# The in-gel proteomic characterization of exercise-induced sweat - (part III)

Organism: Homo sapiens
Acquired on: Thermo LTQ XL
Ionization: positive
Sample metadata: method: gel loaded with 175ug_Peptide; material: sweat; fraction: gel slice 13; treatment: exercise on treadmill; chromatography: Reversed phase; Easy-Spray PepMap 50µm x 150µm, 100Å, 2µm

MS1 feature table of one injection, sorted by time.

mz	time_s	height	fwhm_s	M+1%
893.419	2312	2.3e4	38	-
1694.823	2312	2.3e4	57	114
822.382	2312	1.8e4	38	-
1076.486	2312	1.5e4	48	81
999.491	2321	2.1e4	57	-
1109.537	2331	2.8e4	38	58
1210.584	2331	2.5e4	66	48
388.038	2331	1.7e4	66	-
410.020	2340	1.1e5	75	10
1001.448	2349	9.3e4	28	50
1164.512	2349	9.2e4	28	56
815.369	2349	7.6e4	28	32
706.818	2349	4.2e4	28	75
700.342	2349	3.0e4	37	-
1412.629	2349	1.7e4	37	-
553.273	2349	1.6e4	28	-
944.567	2359	1.7e5	28	-
412.187	2359	1.1e5	37	17
375.224	2359	9.8e4	28	-
730.435	2359	9.2e4	28	-
627.853	2359	8.5e4	28	-
1255.703	2359	8.3e4	28	-
843.519	2359	6.1e4	37	-
488.308	2359	5.7e4	28	-
457.266	2359	4.4e4	28	-
601.392	2359	3.7e4	28	-
394.176	2359	3.5e4	28	-
1107.630	2359	3.3e4	28	-
561.032	2359	1.9e4	38	-
697.012	2415	2.6e4	46	-
1008.545	2424	1.5e5	28	91
1108.555	2424	1.0e5	47	54
1209.603	2424	1.0e5	37	60
1045.565	2424	9.9e4	37	41
1001.537	2424	8.4e4	28	89
994.512	2424	7.7e4	47	61
932.481	2424	7.1e4	56	39
758.416	2424	6.6e4	37	34
1201.692	2424	5.8e4	28	42
1187.676	2424	5.2e4	28	54
465.282	2424	5.1e4	56	24
458.188	2424	5.1e4	47	-
1065.588	2424	4.9e4	28	-
779.954	2424	4.7e4	38	116
823.447	2424	4.7e4	47	41
676.378	2424	4.3e4	37	28
772.946	2424	4.1e4	28	48
937.490	2424	3.9e4	47	63
1058.079	2424	3.7e4	28	98
605.304	2424	3.6e4	37	62
831.943	2424	3.4e4	28	-
951.031	2424	3.4e4	38	-
944.023	2424	3.1e4	28	94
845.448	2424	3.0e4	28	33
1108.921	2424	3.0e4	28	137
437.287	2424	3.0e4	37	-
1314.776	2424	2.9e4	46	-
1191.593	2424	2.6e4	56	-
1300.760	2424	2.6e4	28	62
894.009	2424	2.5e4	38	61
829.488	2424	2.4e4	28	107
831.692	2424	2.3e4	28	151
1116.112	2424	2.3e4	38	-
795.452	2424	2.2e4	46	32
887.001	2424	2.2e4	28	-
835.196	2424	2.0e4	46	-
1109.923	2424	1.8e4	38	-
1322.687	2424	1.7e4	28	-
661.363	2424	1.7e4	38	-
1413.845	2424	1.7e4	28	67
590.326	2424	1.7e4	37	-
554.780	2424	1.6e4	46	-
833.896	2424	1.5e4	28	-
1038.546	2462	8.7e4	47	-
908.992	2462	6.1e4	47	10
760.424	2462	2.7e4	57	-
909.494	2462	2.3e4	47	-
849.009	2471	1.7e4	76	-
1109.538	2509	2.3e4	57	43
1210.583	2509	1.6e4	48	74
1127.082	2664	6.9e4	26	-
1126.580	2664	2.1e4	35	-
1074.588	2664	1.8e4	62	37
1127.333	2673	3.4e4	35	-
1116.181	2691	2.4e5	102	-
1115.981	2691	2.1e5	92	-
1115.781	2691	1.7e5	65	-
930.319	2691	7.8e4	84	-
930.152	2691	7.2e4	55	-
1016.542	2691	5.0e4	93	88
1147.096	2691	4.5e4	75	-
787.951	2691	4.1e4	73	84
1146.846	2691	3.7e4	46	-
1115.337	2691	2.7e4	75	-
844.493	2691	2.3e4	63	-
1073.586	2691	2.2e4	38	-
383.266	2691	1.7e4	46	-
902.509	2691	1.6e4	55	-
959.029	2700	1.9e4	81	-
1107.377	2719	2.5e5	37	-
1116.583	2719	1.2e5	103	-
1107.978	2719	9.1e4	56	31
1106.777	2719	8.2e4	37	-
922.982	2719	6.9e4	65	-
1117.182	2719	6.4e4	56	-
1187.675	2719	4.3e4	75	-
773.447	2719	4.2e4	37	-
920.146	2719	3.4e4	47	-
1002.037	2719	3.2e4	56	-
1112.983	2728	4.6e6	37	8
1112.783	2728	4.4e6	37	19
1113.183	2728	4.1e6	37	-
1113.384	2728	2.7e6	47	2
1112.583	2728	2.7e6	37	56
878.437	2728	2.2e6	47	35
779.369	2728	1.5e6	47	32
927.487	2728	1.2e6	37	-
1143.097	2728	8.9e5	37	17
927.821	2728	8.7e5	46	-
779.953	2728	8.5e5	47	100
1110.838	2728	8.4e5	37	72
1112.382	2728	8.2e5	56	-
1110.586	2728	7.6e5	37	94
927.320	2728	7.3e5	37	164
1008.544	2728	7.1e5	47	115
991.522	2728	7.1e5	75	48
1142.847	2728	6.4e5	37	119
1143.598	2728	5.2e5	37	-
551.257	2728	4.2e5	75	25
836.496	2728	4.0e5	27	82
1120.564	2728	3.5e5	47	53
1110.180	2728	3.4e5	37	4
1201.690	2728	3.3e5	47	66
928.155	2728	3.3e5	37	-
951.030	2728	3.2e5	37	103
664.341	2728	3.1e5	47	28
1045.565	2728	3.0e5	75	56
758.416	2728	3.0e5	47	28
1035.560	2728	2.9e5	27	77
1390.726	2728	2.8e5	27	34
1138.842	2728	2.7e5	37	38
932.480	2728	2.7e5	47	39
927.153	2728	2.7e5	37	-
1109.979	2728	2.6e5	37	23
1035.811	2728	2.5e5	56	88
1142.596	2728	2.5e5	37	-
437.214	2728	2.4e5	47	15
1110.337	2728	2.4e5	37	-
1110.381	2728	2.4e5	37	-
1143.912	2728	2.3e5	37	141
714.433	2728	2.3e5	75	84
1171.369	2728	2.2e5	46	-
924.484	2728	2.2e5	37	140
894.009	2728	2.2e5	75	92
1177.586	2728	2.1e5	84	68
1109.779	2728	2.1e5	37	64
1138.594	2728	2.1e5	47	114
1391.228	2728	2.0e5	46	-
1096.333	2728	1.9e5	27	102
1067.821	2728	1.9e5	56	96
1096.583	2728	1.9e5	56	68
1116.382	2728	1.9e5	75	9
1106.582	2728	1.8e5	37	118
1390.977	2728	1.8e5	37	-
1068.071	2728	1.8e5	65	-
1139.343	2728	1.8e5	47	12
496.264	2728	1.8e5	37	52
1003.796	2728	1.7e5	27	87
850.442	2728	1.7e5	65	32
560.785	2728	1.7e5	65	50
1314.776	2728	1.6e5	47	77
590.326	2728	1.6e5	47	20
1065.087	2728	1.5e5	56	150
845.448	2728	1.5e5	47	42
409.219	2728	1.5e5	47	25
657.891	2728	1.5e5	37	61
1171.118	2728	1.4e5	27	112
1110.899	2728	1.4e5	37	-
666.285	2728	1.4e5	75	39
1003.545	2728	1.4e5	27	115
1171.869	2728	1.3e5	27	-
1106.332	2728	1.3e5	47	147
1115.608	2728	1.3e5	46	-
1035.309	2728	1.2e5	27	-
710.839	2728	1.2e5	56	63
1391.478	2728	1.1e5	65	-
924.318	2728	1.1e5	37	258
1291.630	2728	1.1e5	75	60
1110.230	2728	1.1e5	37	91
439.722	2728	1.0e5	47	29
1558.901	2728	1.0e5	37	86
1138.343	2728	9.9e4	47	-
661.363	2728	9.9e4	47	29
636.347	2728	9.7e4	47	43
589.296	2728	9.5e4	47	46
1427.860	2728	9.4e4	75	112
958.501	2728	9.1e4	27	105
489.278	2728	9.1e4	37	-
1251.007	2728	9.0e4	27	24
1068.573	2728	8.8e4	37	-
